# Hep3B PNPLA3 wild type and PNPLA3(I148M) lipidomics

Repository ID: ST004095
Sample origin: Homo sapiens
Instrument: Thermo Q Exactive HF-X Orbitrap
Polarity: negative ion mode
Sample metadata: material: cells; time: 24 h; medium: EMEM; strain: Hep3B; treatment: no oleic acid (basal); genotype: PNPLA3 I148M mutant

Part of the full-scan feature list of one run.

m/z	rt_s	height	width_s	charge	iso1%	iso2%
472.917	1255	4.9e4	19	-	-	-
498.916	1255	4.6e4	16	-	-	-
504.865	1255	4.5e4	12	-	-	-
530.867	1255	4.1e4	14	-	-	-
239.129	1255	4.0e4	20	-	-	-
297.059	1255	3.9e4	20	-	-	-
439.888	1256	5.3e4	21	-	-	-
248.948	1257	2.4e5	15	-	-	-
248.975	1257	1.9e5	10	-	-	-
400.909	1257	1.5e5	21	-	-	-
214.345	1257	8.4e4	19	-	-	-
308.916	1257	6.1e4	14	-	-	-
240.929	1257	5.0e4	14	-	-	-
917.782	1257	4.9e4	4	-	-	-
744.598	1257	4.8e4	20	-	-	-
583.530	1258	2.4e5	22	-	-	-
357.011	1258	5.4e4	40	-	-	-
298.957	1258	4.7e4	23	-	-	-
265.951	1258	4.7e4	18	-	-	-
488.893	1258	4.6e4	18	-	-	-
506.982	1258	4.1e4	23	-	-	-
470.972	1259	1.1e5	20	-	-	-
234.929	1259	8.1e4	23	-	-	-
333.938	1259	7.9e4	18	-	-	-
300.902	1259	4.1e4	13	-	-	-
273.980	1260	7.7e4	18	-	-	-
556.881	1260	5.1e4	15	-	-	-
352.988	1260	5.0e4	17	-	-	-
248.714	1260	4.4e4	10	-	-	-
1095.906	1260	4.4e4	30	-	-	-
392.956	1260	4.3e4	13	-	-	-
295.952	1260	4.0e4	25	-	-	-
385.939	1260	2.5e5	21	1	27	-
442.894	1260	1.1e5	16	-	-	-
510.881	1260	1.0e5	9	-	-	-
296.893	1260	8.7e4	20	-	-	-
367.961	1260	6.1e4	20	-	-	-
723.686	1260	4.4e4	22	-	-	-
504.936	1261	3.3e5	18	1	11	-
274.977	1261	2.3e5	20	-	-	-
374.907	1261	1.2e5	19	-	-	-
584.533	1261	1.0e5	23	-	-	-
663.666	1261	9.7e4	107	1	57	-
640.595	1261	6.3e4	24	-	-	-
364.880	1261	6.0e4	11	-	-	-
604.872	1261	5.5e4	16	-	-	-
542.486	1261	4.7e4	27	-	-	-
444.891	1261	4.0e4	14	-	-	-
460.943	1261	3.9e4	15	-	-	-
294.950	1262	3.0e5	20	-	-	-
735.582	1262	1.6e5	11	-	-	-
410.951	1262	6.9e4	17	-	-	-
719.586	1262	6.5e4	9	1	44	-
606.947	1262	5.9e4	16	-	-	-
674.935	1262	4.2e4	14	-	-	-
813.598	1263	2.5e5	8	1	51	13
958.881	1263	1.0e5	5	1	55	-
859.588	1263	1.0e5	7	1	71	-
581.528	1263	1.0e5	21	-	-	-
538.960	1263	1.0e5	18	-	-	-
793.629	1263	7.3e4	12	1	71	-
714.624	1263	4.7e4	16	-	-	-
672.860	1263	4.4e4	15	-	-	-
696.658	1263	4.1e4	19	-	-	-
546.927	1263	3.9e4	5	-	-	-
797.602	1264	1.3e5	6	1	53	-
667.624	1264	8.4e4	20	-	-	-
578.869	1264	6.2e4	8	-	-	-
640.912	1264	4.9e4	12	-	-	-
656.885	1265	1.7e5	12	-	-	-
588.898	1265	1.5e5	17	-	-	-
762.602	1265	9.2e4	9	1	39	-
736.585	1265	8.7e4	12	-	-	-
737.581	1265	7.9e4	8	-	-	-
572.924	1265	6.8e4	11	-	-	-
715.614	1265	6.4e4	14	1	68	-
625.577	1265	4.4e4	22	-	-	-
485.420	1266	1.1e5	26	-	-	-
612.564	1266	9.4e4	22	-	-	-
569.515	1266	6.8e4	23	-	-	-
471.404	1266	6.3e4	11	-	-	-
280.898	1266	5.7e4	20	-	-	-
453.926	1266	5.0e4	20	-	-	-
500.439	1267	1.1e5	24	-	-	-
369.965	1267	5.0e4	18	-	-	-
373.049	1267	4.8e4	7	-	-	-
597.546	1267	4.4e4	24	-	-	-
529.472	1267	4.3e4	5	-	-	-
932.865	1268	8.4e4	4	-	-	-
371.901	1268	6.2e4	19	-	-	-
266.932	1268	5.6e4	16	-	-	-
608.607	1268	4.0e4	17	-	-	-
328.903	1268	4.0e4	5	-	-	-
317.965	1268	4.0e4	83	-	-	-
957.813	1269	2.0e5	4	1	59	-
356.144	1269	3.9e4	16	-	-	-
248.941	1269	9.2e4	42	-	-	-
239.092	1269	6.9e4	45	-	-	-
214.349	1269	6.0e4	9	-	-	-
934.878	1269	4.9e4	4	-	-	-
960.895	1269	4.9e4	6	-	-	-
227.967	1269	3.9e4	6	-	-	-
429.151	1270	6.4e4	12	-	-	-
224.999	1270	4.0e4	11	-	-	-
215.005	1271	4.2e4	12	-	-	-
404.929	1272	9.4e4	14	-	-	-
226.966	1273	1.8e5	13	-	-	-
225.007	1273	6.7e4	12	-	-	-
336.942	1275	8.5e4	13	-	-	-
879.767	1276	1.5e5	5	1	58	-
267.010	1276	1.7e5	24	-	-	-
387.102	1276	4.5e4	12	-	-	-
506.982	1276	4.4e4	32	-	-	-
285.909	1276	4.1e4	14	-	-	-
306.919	1278	2.0e5	11	-	-	-
446.906	1278	1.7e5	14	-	-	-
468.897	1278	1.1e5	8	-	-	-
317.951	1278	7.8e4	18	-	-	-
368.890	1278	4.5e4	10	-	-	-
582.880	1279	8.4e4	21	-	-	-
274.088	1279	4.6e4	11	-	-	-
532.942	1279	4.5e4	6	-	-	-
514.893	1280	1.2e5	9	-	-	-
488.893	1281	4.2e4	12	-	-	-
588.898	1282	1.9e5	19	-	-	-
604.872	1282	6.8e4	26	-	-	-
606.947	1283	7.2e4	20	-	-	-
386.940	1283	6.6e4	5	-	-	-
384.946	1283	5.5e4	5	-	-	-
715.614	1283	5.2e4	18	-	-	-
352.988	1283	5.1e4	4	-	-	-
556.881	1283	4.4e4	9	-	-	-
572.924	1284	6.1e4	25	-	-	-
473.283	1284	6.4e4	21	-	-	-
751.717	1284	4.9e4	10	-	-	-
364.879	1284	4.7e4	18	-	-	-
369.965	1284	4.0e4	22	-	-	-
737.581	1285	8.5e4	13	1	37	-
457.388	1285	7.5e4	17	-	-	-
646.857	1286	4.9e4	13	-	-	-
813.598	1287	2.8e5	11	1	58	19
797.603	1287	1.7e5	11	1	46	14
762.602	1287	9.3e4	14	1	62	-
793.629	1287	8.7e4	11	1	71	-
668.627	1287	5.0e4	21	-	-	-
482.336	1287	4.0e4	23	-	-	-
735.582	1288	2.0e5	15	1	47	-
859.588	1288	1.3e5	9	1	58	-
546.927	1288	4.6e4	20	-	-	-
843.593	1288	4.6e4	11	1	76	-
839.619	1288	4.1e4	10	-	-	-
719.586	1289	7.4e4	12	1	39	-
724.873	1289	4.6e4	16	-	-	-
294.950	1290	3.5e5	27	1	14	-
656.885	1290	2.0e5	14	-	-	-
510.881	1290	7.1e4	27	-	-	-
578.869	1290	6.8e4	17	-	-	-
674.934	1290	4.9e4	15	-	-	-
203.941	1291	5.5e4	27	-	-	-
672.860	1291	5.0e4	15	-	-	-
206.942	1291	4.9e4	28	-	-	-
624.868	1291	4.2e4	18	-	-	-
296.893	1292	1.1e5	27	-	-	-
985.845	1293	5.1e4	5	-	-	-
265.951	1293	4.6e4	19	-	-	-
240.928	1293	4.0e4	32	-	-	-
214.345	1294	7.9e4	12	-	-	-
359.071	1294	7.3e4	14	-	-	-
695.655	1294	7.3e4	23	-	-	-
959.829	1294	6.6e4	5	1	70	-
390.881	1294	4.1e4	12	-	-	-
249.033	1294	1.8e5	25	-	-	-
280.898	1294	7.1e4	26	-	-	-
514.455	1294	4.4e4	30	-	-	-
248.984	1295	7.4e4	15	-	-	-
273.980	1295	6.2e4	24	-	-	-
231.985	1295	4.9e4	11	-	-	-
312.888	1295	4.0e4	25	-	-	-
286.027	1296	1.5e5	56	-	-	-
400.909	1296	1.5e5	18	-	-	-
250.108	1296	1.1e5	13	-	-	-
247.820	1296	9.3e4	15	-	-	-
272.019	1296	3.9e4	18	-	-	-
385.939	1297	2.7e5	27	-	-	-
503.936	1297	4.1e4	19	-	-	-
248.884	1298	1.5e5	5	-	-	-
248.932	1298	7.2e4	13	-	-	-
464.955	1298	4.0e4	31	-	-	-
410.951	1299	7.0e4	22	-	-	-
376.904	1299	5.7e4	11	-	-	-
297.244	1299	4.2e4	6	-	-	-
554.933	1299	4.1e4	17	-	-	-
860.590	1299	4.0e4	4	-	-	-
570.517	1299	3.9e4	19	-	-	-
555.499	1300	3.6e5	29	1	38	11
504.937	1300	3.5e5	9	-	-	-
499.436	1300	3.1e5	25	-	-	-
528.470	1300	2.0e5	26	-	-	-
611.562	1300	1.8e5	28	-	-	-
639.594	1300	1.3e5	23	-	-	-
